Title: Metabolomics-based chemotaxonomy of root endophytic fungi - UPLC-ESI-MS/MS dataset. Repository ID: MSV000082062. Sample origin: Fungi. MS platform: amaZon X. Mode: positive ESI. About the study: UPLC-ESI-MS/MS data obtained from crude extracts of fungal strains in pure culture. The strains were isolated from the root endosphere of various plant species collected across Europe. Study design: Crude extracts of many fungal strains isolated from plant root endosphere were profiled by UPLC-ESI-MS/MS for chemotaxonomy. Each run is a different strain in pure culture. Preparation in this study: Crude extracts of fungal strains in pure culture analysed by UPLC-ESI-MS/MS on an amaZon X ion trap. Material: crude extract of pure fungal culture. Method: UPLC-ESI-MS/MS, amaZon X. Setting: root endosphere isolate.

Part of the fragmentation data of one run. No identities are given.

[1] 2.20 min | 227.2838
183.052:100 167.064:96 208.821:26 208.002:21 180.950:20 209.075:14 207.032:12 197.062:11 165.991:10 179.027:9 123.116:8 170.183:7 149.147:7 166.186:6 184.033:6 195.040:6 197.952:5 209.268:5 203.866:5 210.934:5 147.115:4 193.174:4 209.841:4

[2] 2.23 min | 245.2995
217.083:100 120.048:75 185.135:31 218.009:17 215.078:16 225.059:13 149.046:12 172.101:10 135.038:10 200.181:10 225.972:8 146.177:8 229.022:7 161.113:7 228.026:7 133.020:7 240.834:7 151.178:7 203.193:7 183.057:6 237.084:6 223.959:6 199.108:6 164.939:5 241.852:5 171.074:5 113.082:5

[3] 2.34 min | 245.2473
120.083:100 217.079:81 185.062:47 215.047:38 167.052:18 199.953:14 227.112:13 161.070:12 172.139:11 225.163:9 187.018:8 183.066:8 181.052:7 242.142:7 121.010:7 199.022:6 195.991:6 123.022:6 220.835:6 219.897:6 131.031:5 243.732:5 228.014:4

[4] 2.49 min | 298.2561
280.038:100 180.021:57 279.125:4 153.098:4 281.067:3 181.038:3 182.077:3

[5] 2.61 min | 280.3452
180.014:100 182.067:13 153.014:12 154.037:7 249.108:6 262.138:5 252.130:4 178.026:4 148.011:4 167.038:3 264.927:3 248.094:3 202.034:3 181.087:2 137.036:2 148.988:2 205.092:2

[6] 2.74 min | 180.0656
160.010:100 150.123:20 160.999:14 153.028:12 168.147:11 158.933:8 147.928:7 161.901:4 148.158:4 162.853:3

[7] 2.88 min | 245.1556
120.070:100 217.081:93 225.030:78 197.038:58 226.039:28 186.158:15 132.084:13 219.904:12 214.965:12 226.869:12 160.112:12 190.053:11 227.091:10 183.040:9 125.004:9 228.084:8 204.865:8 172.913:8 221.803:8 158.961:7 193.022:7 102.053:7 222.960:6 134.928:6 182.873:6 194.959:6 171.085:6 199.957:6

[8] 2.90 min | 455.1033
215.095:100 350.973:24 430.902:24 432.685:18 334.116:16 435.930:16 407.786:15 436.218:14 430.028:14 430.523:13 438.678:13 408.860:12 216.116:12 429.301:12 410.098:11 338.073:11 395.985:11 338.283:11 431.883:10 436.921:9 413.070:9 413.882:9 391.202:9 431.138:9 339.260:7 423.777:7 354.840:7 437.233:7 397.135:7 428.083:7 352.062:7 426.035:7 318.964:7 328.171:7 438.952:6 327.867:6

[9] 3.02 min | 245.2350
120.068:100 217.118:64 226.031:47 224.968:28 242.978:14 226.248:14 227.952:13 197.135:11 173.148:10 225.103:10 171.939:10 109.022:9 131.102:9 186.154:8 133.102:7 187.207:6 136.061:5 211.082:5 232.897:5 161.022:5

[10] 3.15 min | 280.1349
180.066:100 237.969:25 255.969:22 251.016:16 152.999:14 182.129:10 252.042:7 238.943:6 257.074:6 256.753:5 248.113:5 227.997:5 209.968:5 234.102:5 260.014:3 178.004:3 261.998:3 168.057:3 230.116:3 150.112:3 148.098:3 257.938:3 249.086:3 120.022:3 261.222:2 259.136:2 269.843:2 123.053:2

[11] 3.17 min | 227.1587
167.011:100 183.059:70 209.100:41 206.919:17 209.915:17 207.150:14 207.996:11 127.140:9 114.139:8 219.897:7 149.050:7 210.910:7 164.982:7 122.990:5 157.866:5 166.070:5 140.970:5 151.071:5 125.044:5 189.084:5 165.144:4 136.053:4 181.021:3

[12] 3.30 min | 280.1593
180.045:100 182.035:13 153.027:10 248.109:7 220.941:6 255.963:6 249.130:5 154.037:5 237.987:4 252.158:4 230.158:3 205.044:3 250.992:3 256.904:3 148.057:3 192.003:3 149.024:3 260.034:3 120.039:3 121.137:2 261.152:2 139.076:2 263.133:2 254.925:2 261.934:2 235.062:2 188.038:2 246.949:2

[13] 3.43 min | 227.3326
183.039:100 167.038:90 208.909:50 207.129:29 207.901:27 209.102:15 179.022:10 166.117:9 165.025:9 189.100:8 152.084:7 224.959:7 196.053:6 150.990:6 168.831:5 167.984:5

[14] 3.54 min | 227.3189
183.031:100 167.051:89 208.945:47 208.137:26 209.187:18 169.021:15 164.966:12 206.956:11 218.053:9 121.084:8 136.959:8 207.212:8 212.059:8 159.991:8 114.156:7 184.959:6 125.084:5 149.144:5 210.070:4 225.069:4 191.115:4 109.141:4 155.116:4

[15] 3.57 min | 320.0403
290.062:100 189.982:16 161.968:15 301.073:13 299.982:12 309.128:12 272.073:11 288.118:9 282.992:9 283.179:8 301.900:7 282.117:5 227.111:5 244.143:4 287.107:4 296.011:4 303.976:4 315.840:4 303.007:4 274.046:4 159.935:4 300.262:4 228.022:4 297.777:4 253.929:3 302.095:3 291.110:3 289.155:3 237.928:3 259.172:3 191.921:3 311.116:3 306.928:3 188.097:3

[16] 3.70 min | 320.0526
290.096:100 161.942:24 272.039:21 301.150:20 300.124:20 190.038:16 309.204:8 302.015:7 286.104:6 259.119:6 291.163:5 302.850:5 264.835:5 287.081:5 297.688:4 288.115:4 316.993:4 268.990:4 166.109:4 276.710:4 243.002:4 174.083:4 303.138:4 264.115:4 192.002:4 292.022:4 304.181:4 296.232:4 316.370:3 159.914:3 289.145:3 169.053:3 242.087:3 295.772:3 232.928:3 231.959:3

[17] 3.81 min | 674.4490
504.186:100 244.101:29 505.191:27 546.929:6 506.193:5 245.119:3 637.103:3 431.169:3 403.134:2 227.023:2

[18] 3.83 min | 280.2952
180.022:100 255.959:29 251.005:18 182.068:16 152.997:13 249.054:10 252.049:8 262.104:8 248.067:7 263.056:7 261.030:6 256.994:5 238.042:5 204.927:4 137.023:4 147.969:4 233.105:4 231.016:4 136.059:4 230.091:4 191.905:3 150.027:3 209.960:3 232.005:3 264.846:3 168.071:3 138.107:3 119.986:3 187.984:3 257.726:3 220.138:3 263.944:3 227.956:3 176.100:3 246.054:3 258.024:2

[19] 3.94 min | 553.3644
244.092:100 343.120:21 245.069:16 227.028:9 536.234:6 310.190:4 197.078:3 440.290:3 344.151:3 535.112:3

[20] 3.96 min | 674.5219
504.181:100 546.902:87 505.189:64 655.985:64 656.907:43 658.090:40 655.327:39 521.134:34 656.307:28 644.913:27 654.863:25 627.467:24 493.460:22 628.180:22 244.000:21 664.436:20 632.907:20 523.019:20 639.047:19 663.817:18 547.863:17 567.073:17 583.075:16 511.025:15 595.467:15 613.979:14 613.113:14 611.946:14 610.931:14 649.181:13 581.316:13 560.954:13 653.866:13 637.966:12 654.421:12 610.126:12

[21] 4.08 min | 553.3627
244.062:100 245.088:34 533.988:30 543.414:24 534.180:19 535.868:19 535.070:17 526.010:17 536.914:17 511.075:16 526.684:16 494.031:15 491.958:15 530.634:15 519.544:15 343.164:14 534.740:14 537.368:13 531.356:13 536.143:12 492.924:11 505.678:11 350.174:11 488.949:10 525.119:10 536.410:10 430.961:10 509.587:10 350.907:10 228.029:10 493.158:10 309.155:10 387.304:9 496.366:9 532.679:9 327.045:9

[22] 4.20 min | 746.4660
682.295:100 683.307:39 684.239:11 727.215:11 701.023:9 503.141:8 726.829:6 729.090:6 649.372:6 700.456:6 728.434:5 698.983:5 666.842:5 579.190:5 722.760:4 690.984:4 474.974:4 630.119:4 488.146:4 687.156:4 721.835:4 656.275:4 706.867:4 557.928:4 521.888:3 728.016:3 726.249:3 734.272:3 226.118:3 683.950:3 648.873:3 583.428:3 700.674:3 622.491:3 465.106:3 636.867:3

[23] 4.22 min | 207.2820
186.932:100 149.046:52 161.023:35 174.959:33 189.049:32 191.834:21 109.045:19 188.117:18 145.991:15 136.022:13 175.897:10 188.835:9 187.857:9 129.888:8 179.052:7 106.053:7 177.990:7 177.019:5

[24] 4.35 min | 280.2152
180.030:100 261.027:21 182.053:16 153.032:13 259.988:11 262.035:9 181.049:9 248.083:8 245.049:8 230.039:7 215.120:7 264.935:7 120.030:7 220.097:6 249.040:6 171.985:6 255.853:6 137.040:6 216.067:6 256.088:5 258.040:5 122.085:5 219.096:5 252.111:5 191.054:4 161.958:4 177.977:4 153.885:4 150.047:4 243.005:4 225.266:4 175.066:3 136.060:3 195.022:3 277.806:3 234.103:3

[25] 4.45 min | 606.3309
518.025:100 561.974:58 519.066:42 562.982:26 490.033:19 520.058:7 534.002:5 588.948:5 491.052:5 535.016:4 516.927:4 543.950:4 544.966:4 515.954:3 545.989:2 561.068:2

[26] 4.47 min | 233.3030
205.072:100 204.112:63 174.127:40 185.021:38 213.178:30 214.116:27 186.990:26 190.003:21 185.990:17 215.053:16 146.959:13 209.927:13 191.084:12 127.053:11 163.022:9 172.954:5

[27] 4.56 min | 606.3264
518.030:100 587.010:83 561.988:51 588.046:43 589.062:41 519.020:34 563.105:26 533.964:22 590.049:20 558.927:18 533.049:17 329.011:16 515.048:16 546.007:14 543.043:14 490.040:12 559.974:10 489.140:10 532.048:10 561.083:10 585.997:10 544.037:10 564.028:9 575.930:9 569.029:8 517.010:7 535.066:7 520.010:7 317.006:7 544.978:6 580.390:6 309.107:6 501.102:6 571.062:5 572.011:5 302.036:5

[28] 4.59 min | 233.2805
213.004:100 201.053:56 215.101:52 187.018:50 203.062:49 202.046:45 225.215:44 204.038:40 214.020:34 189.958:33 204.899:31 197.065:26 156.961:25 175.049:22 217.020:20 146.108:20 100.116:20 121.991:20 191.103:20 124.084:19 150.084:19

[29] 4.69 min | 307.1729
289.039:100 219.015:55 261.031:54 279.059:41 217.023:33 287.096:23 245.013:22 243.000:22 290.065:21 287.995:20 259.024:15 271.075:15 190.958:15 263.055:13 247.921:12 208.036:12 235.056:11 304.943:11 217.972:10 278.163:10 247.190:9 246.928:8 286.871:8 291.053:8 287.295:7 262.017:7 283.334:7 204.034:7 251.939:6 227.118:6 233.943:6 246.217:6 269.027:6 148.082:6 275.180:5 222.048:5

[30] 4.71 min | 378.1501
334.069:100 335.060:31 332.143:16 234.973:13 359.093:11 217.948:9 171.979:9 278.011:7 336.027:6 322.036:5 237.134:5 341.123:5 248.957:4 227.018:4 305.092:4 290.048:4 219.063:3 236.839:3 358.008:3 173.148:3 302.037:3 361.017:3 216.001:3 127.996:3 235.773:3 207.946:3 144.010:3 132.010:3 360.103:3 146.046:3 244.053:3 235.281:3 351.004:3 323.048:2 344.086:2 292.051:2
